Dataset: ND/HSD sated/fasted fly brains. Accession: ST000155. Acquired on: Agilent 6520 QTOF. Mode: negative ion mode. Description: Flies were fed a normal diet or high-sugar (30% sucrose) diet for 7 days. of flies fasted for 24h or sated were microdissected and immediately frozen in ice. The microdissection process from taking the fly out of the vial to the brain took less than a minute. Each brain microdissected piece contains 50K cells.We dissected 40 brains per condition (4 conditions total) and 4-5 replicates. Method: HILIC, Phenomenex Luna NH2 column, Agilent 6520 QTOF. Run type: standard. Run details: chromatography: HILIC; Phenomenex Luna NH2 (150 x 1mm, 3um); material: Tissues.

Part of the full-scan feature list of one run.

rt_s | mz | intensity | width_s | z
148 | 137.936 | 6.9e2 | 11 | -
148 | 199.169 | 6.6e2 | 19 | -
148 | 129.092 | 6.0e2 | 35 | -
148 | 1008.029 | 5.6e2 | 16 | -
149 | 827.987 | 8.5e2 | 21 | -
149 | 161.030 | 7.8e2 | 10 | -
149 | 390.819 | 6.0e2 | 14 | -
150 | 372.866 | 7.9e2 | 11 | -
151 | 354.854 | 8.0e2 | 22 | -
151 | 227.198 | 7.8e2 | 12 | -
151 | 706.994 | 7.1e2 | 54 | -
151 | 284.266 | 6.9e2 | 10 | -
151 | 581.956 | 6.6e2 | 17 | -
151 | 138.934 | 6.2e2 | 9 | -
151 | 149.097 | 5.8e2 | 8 | -
151 | 338.897 | 5.1e2 | 6 | -
151 | 335.907 | 5.0e2 | 7 | -
152 | 866.006 | 8.6e2 | 16 | -
152 | 234.922 | 8.4e2 | 9 | -
152 | 807.989 | 8.4e2 | 36 | -
152 | 994.031 | 8.1e2 | 12 | -
152 | 867.001 | 8.0e2 | 20 | -
152 | 353.858 | 7.1e2 | 8 | -
152 | 390.962 | 7.0e2 | 11 | -
152 | 281.246 | 6.5e2 | 13 | -
152 | 254.908 | 5.8e2 | 9 | -
152 | 693.986 | 5.6e2 | 14 | -
153 | 940.001 | 9.6e2 | 18 | -
153 | 915.990 | 8.9e2 | 14 | -
153 | 962.998 | 7.8e2 | 16 | -
153 | 1010.024 | 7.7e2 | 20 | -
153 | 855.978 | 7.7e2 | 17 | -
153 | 605.996 | 7.2e2 | 30 | -
153 | 115.078 | 7.1e2 | 8 | -
153 | 138.939 | 5.8e2 | 7 | -
153 | 452.817 | 4.9e2 | 8 | -
154 | 261.061 | 1.1e3 | 20 | 1
154 | 236.178 | 9.3e2 | 8 | -
154 | 337.896 | 6.2e2 | 10 | -
155 | 161.026 | 8.1e2 | 16 | -
156 | 302.269 | 8.1e2 | 8 | -
156 | 461.309 | 8.0e2 | 11 | -
156 | 227.107 | 7.0e2 | 5 | -
156 | 1036.058 | 6.5e2 | 19 | -
156 | 794.013 | 5.3e2 | 9 | -
157 | 112.986 | 7.2e2 | 24 | -
157 | 264.162 | 4.8e2 | 5 | -
160 | 194.905 | 1.0e3 | 21 | -
160 | 305.086 | 4.7e2 | 10 | -
164 | 235.178 | 8.4e2 | 20 | -
164 | 209.934 | 4.9e2 | 15 | -
165 | 212.909 | 5.7e2 | 6 | -
165 | 908.052 | 5.5e2 | 38 | -
166 | 212.077 | 5.7e2 | 8 | -
167 | 193.052 | 8.0e2 | 5 | -
169 | 288.910 | 1.1e3 | 15 | -
169 | 728.556 | 5.9e2 | 8 | 1
170 | 241.217 | 5.6e2 | 17 | -
170 | 881.024 | 5.1e2 | 97 | -
170 | 209.070 | 5.0e2 | 13 | -
171 | 150.938 | 5.4e2 | 19 | -
171 | 121.029 | 4.5e2 | 22 | -
172 | 192.901 | 1.0e3 | 17 | -
172 | 249.030 | 1.0e3 | 16 | -
172 | 212.913 | 6.9e2 | 9 | -
172 | 959.620 | 5.6e2 | 5 | -
172 | 742.537 | 5.1e2 | 10 | -
174 | 281.251 | 6.2e2 | 13 | -
174 | 256.237 | 5.8e2 | 26 | -
175 | 120.040 | 7.4e2 | 9 | -
175 | 199.168 | 5.9e2 | 10 | -
175 | 366.887 | 5.6e2 | 45 | -
175 | 1010.030 | 5.1e2 | 27 | -
177 | 305.082 | 7.6e2 | 12 | -
179 | 212.076 | 5.4e2 | 31 | -
180 | 968.994 | 5.9e2 | 12 | -
180 | 258.923 | 5.9e2 | 10 | -
180 | 741.448 | 5.8e2 | 17 | -
180 | 293.892 | 5.6e2 | 10 | -
181 | 741.455 | 7.7e2 | 8 | 1
181 | 339.033 | 4.9e2 | 7 | -
182 | 703.517 | 5.1e2 | 8 | -
182 | 212.072 | 4.6e2 | 7 | -
183 | 388.814 | 4.8e2 | 27 | -
185 | 675.487 | 5.6e2 | 11 | -
186 | 114.925 | 5.0e2 | 7 | -
187 | 579.348 | 1.1e3 | 10 | 1
187 | 285.045 | 1.1e3 | 26 | -
188 | 284.269 | 4.6e2 | 6 | -
189 | 249.029 | 9.9e2 | 7 | -
190 | 234.921 | 7.7e2 | 13 | -
190 | 281.247 | 5.6e2 | 18 | -
190 | 141.017 | 4.7e2 | 25 | -
191 | 491.339 | 6.1e2 | 6 | -
191 | 287.908 | 5.9e2 | 10 | -
192 | 270.881 | 1.1e3 | 13 | -
193 | 205.158 | 4.8e2 | 11 | -
194 | 325.017 | 7.9e2 | 11 | -
194 | 177.041 | 7.8e2 | 26 | -
194 | 116.964 | 5.6e2 | 17 | -
196 | 352.855 | 6.7e2 | 15 | -
197 | 174.958 | 8.1e2 | 11 | -
199 | 212.072 | 4.6e2 | 20 | -
200 | 258.919 | 8.3e2 | 14 | -
200 | 844.944 | 5.0e2 | 8 | -
201 | 794.004 | 4.8e2 | 20 | -
202 | 352.858 | 6.0e2 | 8 | -
202 | 271.086 | 4.5e2 | 26 | -
203 | 120.039 | 5.8e2 | 24 | -
204 | 199.171 | 4.9e2 | 13 | -
205 | 139.007 | 5.7e2 | 20 | -
206 | 194.906 | 5.3e2 | 8 | -
207 | 209.068 | 8.1e2 | 53 | -
208 | 234.923 | 9.3e2 | 11 | -
208 | 364.889 | 9.0e2 | 26 | -
209 | 352.854 | 8.0e2 | 18 | -
211 | 263.042 | 7.0e2 | 22 | -
215 | 115.076 | 7.7e2 | 67 | -
215 | 114.925 | 5.6e2 | 46 | -
216 | 235.182 | 8.1e2 | 100 | -
216 | 196.904 | 5.0e2 | 9 | -
216 | 1010.029 | 4.7e2 | 7 | -
217 | 270.882 | 1.1e3 | 41 | -
217 | 205.161 | 4.8e2 | 8 | -
218 | 285.046 | 1.1e3 | 35 | -
218 | 186.972 | 6.7e2 | 28 | -
218 | 194.904 | 6.6e2 | 10 | -
218 | 256.235 | 6.3e2 | 47 | -
218 | 150.938 | 6.2e2 | 5 | -
218 | 110.975 | 5.9e2 | 33 | -
219 | 261.057 | 1.0e3 | 71 | -
219 | 325.024 | 6.3e2 | 8 | -
219 | 225.081 | 5.3e2 | 29 | -
220 | 194.936 | 6.5e2 | 12 | -
220 | 669.274 | 6.5e2 | 8 | -
220 | 233.045 | 6.5e2 | 18 | -
221 | 155.946 | 9.3e2 | 67 | -
221 | 177.042 | 8.0e2 | 19 | -
221 | 339.033 | 5.0e2 | 10 | -
221 | 152.934 | 4.7e2 | 5 | -
222 | 281.245 | 7.2e2 | 21 | -
222 | 284.265 | 5.1e2 | 7 | -
222 | 341.023 | 4.5e2 | 8 | -
224 | 120.038 | 7.2e2 | 48 | -
224 | 263.049 | 6.1e2 | 23 | -
225 | 116.961 | 5.5e2 | 18 | -
225 | 335.224 | 4.7e2 | 10 | -
226 | 241.217 | 5.6e2 | 46 | -
227 | 1042.040 | 8.9e2 | 64 | -
227 | 227.200 | 8.5e2 | 38 | -
227 | 1031.980 | 7.8e2 | 60 | -
227 | 706.994 | 7.0e2 | 24 | -
227 | 1003.919 | 4.9e2 | 16 | -
228 | 192.902 | 8.5e2 | 39 | -
228 | 654.302 | 7.0e2 | 14 | -
229 | 258.920 | 6.8e2 | 20 | -
230 | 234.923 | 1.2e3 | 21 | -
231 | 483.300 | 6.8e2 | 8 | -
231 | 669.278 | 6.7e2 | 21 | -
231 | 141.017 | 6.7e2 | 69 | -
232 | 395.246 | 9.6e2 | 13 | -
232 | 465.303 | 6.8e2 | 13 | -
232 | 293.889 | 4.7e2 | 44 | -
233 | 439.269 | 8.2e2 | 17 | -
233 | 194.904 | 7.7e2 | 16 | -
233 | 135.970 | 5.4e2 | 18 | -
233 | 212.075 | 5.2e2 | 26 | -
233 | 388.814 | 5.2e2 | 49 | -
234 | 121.029 | 5.8e2 | 47 | -
234 | 284.265 | 5.1e2 | 15 | -
235 | 425.257 | 7.0e2 | 12 | -
235 | 281.249 | 5.2e2 | 5 | -
236 | 186.973 | 7.9e2 | 24 | -
236 | 451.451 | 5.3e2 | 12 | -
237 | 381.230 | 9.4e2 | 10 | -
237 | 261.059 | 9.3e2 | 12 | -
237 | 469.285 | 6.9e2 | 10 | -
237 | 112.984 | 6.1e2 | 29 | -
237 | 794.007 | 4.9e2 | 29 | -
237 | 1003.931 | 4.7e2 | 12 | -
238 | 234.925 | 8.7e2 | 5 | -
238 | 354.853 | 5.2e2 | 57 | -
239 | 391.252 | 6.0e2 | 16 | -
239 | 139.007 | 5.5e2 | 12 | -
239 | 323.197 | 5.0e2 | 7 | -
240 | 199.170 | 8.5e2 | 35 | -
241 | 337.208 | 1.0e3 | 7 | -
241 | 367.217 | 6.9e2 | 11 | -
241 | 335.200 | 5.0e2 | 8 | -
242 | 377.234 | 6.2e2 | 14 | -
242 | 286.103 | 5.4e2 | 13 | -
243 | 208.073 | 1.1e3 | 11 | -
243 | 411.238 | 5.8e2 | 12 | -
243 | 464.269 | 4.7e2 | 17 | -
244 | 249.024 | 1.0e3 | 6 | -
245 | 250.143 | 7.5e2 | 9 | -
245 | 287.910 | 7.1e2 | 45 | -
245 | 370.868 | 5.9e2 | 27 | -
246 | 294.181 | 1.0e3 | 11 | -
246 | 397.227 | 5.8e2 | 14 | -
